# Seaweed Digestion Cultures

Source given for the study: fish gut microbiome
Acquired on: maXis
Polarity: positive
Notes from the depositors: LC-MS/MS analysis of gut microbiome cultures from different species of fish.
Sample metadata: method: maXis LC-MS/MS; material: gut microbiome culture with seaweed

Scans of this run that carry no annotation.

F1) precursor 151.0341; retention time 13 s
Ion m/z	rel_int %
82.014	30
83.015	5
84.011	4
86.992	100
87.993	18
88.990	6
96.988	43
97.989	7
98.982	5
100.023	21
101.026	4
105.002	52
106.002	7
110.008	63
111.009	11
118.035	9
123.013	10
125.989	7
128.018	55
129.020	11
130.016	4
146.029	11

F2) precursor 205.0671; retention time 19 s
Ion m/z	rel_int %
85.013	19
86.991	15
94.997	17
98.991	13
103.025	28
113.008	87
114.009	16
115.006	21
117.005	16
119.018	10
121.034	12
123.003	26
131.017	100
132.021	21
133.021	9
139.024	26
141.023	9
149.028	37
150.030	10
157.034	31
159.014	14
175.043	11

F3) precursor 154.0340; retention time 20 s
Ion m/z	rel_int %
82.013	6
84.011	7
85.011	7
92.012	9
94.998	6
98.010	5
98.973	5
100.990	16
103.023	6
110.034	28
110.975	100
111.977	5
113.007	25
118.998	9
123.001	10
128.022	6
128.985	68
131.019	25
132.019	8
136.013	27
146.996	27
149.028	7

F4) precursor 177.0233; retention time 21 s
Ion m/z	rel_int %
84.959	12
85.014	10
86.993	15
94.998	9
95.016	7
96.993	9
101.022	8
103.021	14
104.023	6
105.002	6
110.975	46
113.008	63
114.009	20
115.005	6
123.003	24
128.984	20
131.018	100
132.018	10
133.016	7
146.996	20
149.030	37
165.006	7

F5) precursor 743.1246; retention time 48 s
Ion m/z	rel_int %
105.068	9
122.096	20
415.977	4
540.000	4
622.029	100
623.034	13
624.037	5

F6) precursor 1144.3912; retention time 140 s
Ion m/z	rel_int %
85.029	5
145.048	39
163.059	44
289.089	6
325.113	100
326.116	17
487.167	10
488.175	4
489.168	3
649.212	3

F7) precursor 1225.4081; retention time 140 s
Ion m/z	rel_int %
127.038	3
145.049	23
163.059	34
164.063	3
289.094	9
325.113	100
326.116	9
487.162	11
649.216	7
650.225	4

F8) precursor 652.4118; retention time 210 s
Ion m/z	rel_int %
87.045	13
89.059	54
133.085	100
177.109	22
221.133	22
635.388	34
652.409	17

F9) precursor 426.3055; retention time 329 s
Ion m/z	rel_int %
80.946	5
82.945	4
164.078	3
171.136	100
172.140	11
209.079	4
237.110	4
251.125	4
279.123	4

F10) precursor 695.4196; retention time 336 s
Ion m/z	rel_int %
123.042	3
137.053	3
211.097	3
695.419	100

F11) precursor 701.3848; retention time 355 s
Ion m/z	rel_int %
123.042	8
209.073	4
254.822	4
256.822	4
308.763	3
339.181	3
368.713	3
428.674	4
455.164	3
559.377	7
621.415	41
622.419	17
683.373	7
701.385	100

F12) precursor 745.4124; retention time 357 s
Ion m/z	rel_int %
123.043	5
372.741	6
539.222	7
587.242	4
665.447	18
666.449	15
727.389	7
745.410	100

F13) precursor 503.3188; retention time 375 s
Ion m/z	rel_int %
125.057	2
140.905	2
249.139	3
503.319	100

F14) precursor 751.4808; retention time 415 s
Ion m/z	rel_int %
153.092	1
209.081	1
211.091	2
227.205	1
228.201	1
256.819	3
314.776	1
432.685	1
751.482	100

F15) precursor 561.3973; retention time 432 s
Ion m/z	rel_int %
80.949	7
121.061	5
123.040	4
177.088	5
196.864	5
198.860	4
256.819	5
261.071	4
559.318	4
561.397	100

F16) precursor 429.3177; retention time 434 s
Ion m/z	rel_int %
80.947	17
138.908	5
165.092	4
196.861	9
198.863	6
429.317	100

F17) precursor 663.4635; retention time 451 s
Ion m/z	rel_int %
196.864	10
197.078	7
198.864	11
254.823	23
256.821	12
432.686	5
663.468	100

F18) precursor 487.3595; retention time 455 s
Ion m/z	rel_int %
80.947	3
90.976	1
140.904	1
151.075	1
196.862	2
197.078	1
198.861	1
209.078	1
251.090	1
256.819	2
263.046	7
318.967	1
319.109	12
320.118	1
375.171	13
376.173	4
431.236	1
487.360	100

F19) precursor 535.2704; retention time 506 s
Ion m/z	rel_int %
223.062	2
225.040	1
266.997	1
281.051	1
285.008	2
299.063	1
355.073	3
356.069	1
433.204	1
434.215	1
434.250	1
435.254	6
436.262	2
447.217	5
448.222	2
462.241	1
463.289	1
506.228	2
507.275	11
508.275	5
520.250	1
535.271	100

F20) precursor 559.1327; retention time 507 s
Ion m/z	rel_int %
138.062	1
153.053	1
181.126	1
193.089	2
195.098	1
209.078	1
210.079	1
237.108	1
254.821	1
256.821	1
265.103	2
267.121	1
269.137	1
357.067	2
557.253	7
557.419	2
559.132	100

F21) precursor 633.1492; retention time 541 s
Ion m/z	rel_int %
80.947	1
123.041	4
195.098	2
197.078	1
225.059	1
237.109	2
242.848	2
254.822	1
267.002	1
283.044	1
286.007	1
293.139	1
299.060	2
313.117	1
323.155	1
349.201	1
355.067	1
356.067	3
357.065	3
379.172	1
631.499	1
633.150	100

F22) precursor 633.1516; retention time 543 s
Ion m/z	rel_int %
123.042	4
137.055	5
163.078	4
184.889	5
195.098	3
196.866	4
219.093	3
223.061	5
223.097	3
224.065	6
237.108	4
251.086	3
253.101	3
254.823	4
256.821	4
295.145	3
311.145	4
323.144	4
357.063	6
630.488	4
631.493	4
633.149	100

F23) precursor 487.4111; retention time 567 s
Ion m/z	rel_int %
80.947	13
123.043	11
138.903	8
140.901	5
181.080	9
184.888	10
191.069	6
193.080	8
195.098	6
209.077	16
223.096	11
226.947	4
237.110	11
242.845	4
277.144	4
375.206	5
403.293	4
485.402	17
487.412	100

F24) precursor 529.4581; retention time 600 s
Ion m/z	rel_int %
123.041	9
137.056	3
138.904	2
181.083	4
193.083	3
195.098	2
197.076	9
208.889	3
209.077	9
223.092	4
235.131	3
237.109	2
239.087	2
251.087	4
265.101	2
267.120	4
279.117	3
321.163	3
369.186	2
471.229	2
527.444	15
529.459	100

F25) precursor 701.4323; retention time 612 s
Ion m/z	rel_int %
123.041	19
137.056	11
153.051	5
164.081	6
179.067	10
181.082	11
193.080	7
195.097	11
196.861	7
197.079	8
209.079	12
235.131	5
237.109	12
267.121	5
323.147	7
441.211	5
671.377	5
698.482	9
698.993	6
699.385	5
699.585	9
701.434	100

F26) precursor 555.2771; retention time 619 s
Ion m/z	rel_int %
80.948	39
123.041	48
137.057	31
163.071	38
177.087	28
179.064	30
181.082	72
193.083	60
195.100	49
197.076	35
209.077	35
235.130	29
237.109	100
251.123	39
265.099	40
267.119	39
277.139	32
293.134	31
295.149	38
311.146	49
553.286	63
553.367	30

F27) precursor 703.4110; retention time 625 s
Ion m/z	rel_int %
123.040	27
137.055	19
181.082	18
193.082	19
195.100	13
209.079	14
223.093	16
237.107	14
253.101	14
256.822	10
295.149	13
311.148	12
323.148	11
645.365	18
646.375	10
671.383	100
672.389	54
673.385	19
685.402	21
701.402	14
701.575	13
703.407	42

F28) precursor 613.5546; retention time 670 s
Ion m/z	rel_int %
80.949	5
123.041	13
137.056	8
179.103	6
181.083	7
193.083	6
195.097	8
197.077	10
216.921	8
221.117	4
223.093	4
226.950	5
237.111	14
251.125	4
267.125	4
293.133	4
295.152	7
297.129	4
311.146	6
323.146	4
367.170	4
613.553	100

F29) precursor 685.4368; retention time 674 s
Ion m/z	rel_int %
683.595	1
685.437	100

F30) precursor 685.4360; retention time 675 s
Ion m/z	rel_int %
685.435	100

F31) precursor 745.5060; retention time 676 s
Ion m/z	rel_int %
80.948	12
83.060	91
123.042	20
158.964	14
163.070	14
179.070	16
181.082	17
193.081	20
195.097	23
197.076	14
211.092	13
216.921	50
218.919	12
226.950	25
251.119	15
271.114	12
295.150	17
311.142	12
685.434	100
686.439	63
687.448	14
743.609	16

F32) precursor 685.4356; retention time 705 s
Ion m/z	rel_int %
123.041	8
137.056	7
179.066	4
181.081	6
193.082	4
195.098	5
197.076	4
209.077	7
216.921	10
218.916	4
223.092	3
226.951	10
237.108	6
251.125	4
253.103	7
267.120	3
295.151	5
309.126	4
311.143	6
683.580	3
683.631	8
685.434	100

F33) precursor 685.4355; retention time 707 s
Ion m/z	rel_int %
123.041	9
137.055	10
158.965	5
179.065	4
181.082	4
193.082	4
195.098	10
197.078	5
209.079	6
216.921	15
223.094	6
226.950	10
237.109	7
251.124	6
253.101	5
267.122	4
323.145	6
341.154	4
351.182	4
683.315	4
683.627	17
685.437	100

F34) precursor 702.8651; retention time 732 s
Ion m/z	rel_int %
90.976	7
158.963	22
226.950	100
227.955	4
294.937	5
362.925	15
430.914	7

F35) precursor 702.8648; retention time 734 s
Ion m/z	rel_int %
90.976	5
158.963	21
200.949	4
226.950	100
294.938	3
362.925	15
430.914	4

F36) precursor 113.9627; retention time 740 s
Ion m/z	rel_int %
86.939	30
90.000	34
90.947	83
98.009	75
100.944	74
100.954	100
102.952	44
103.944	56
104.951	54
105.940	47
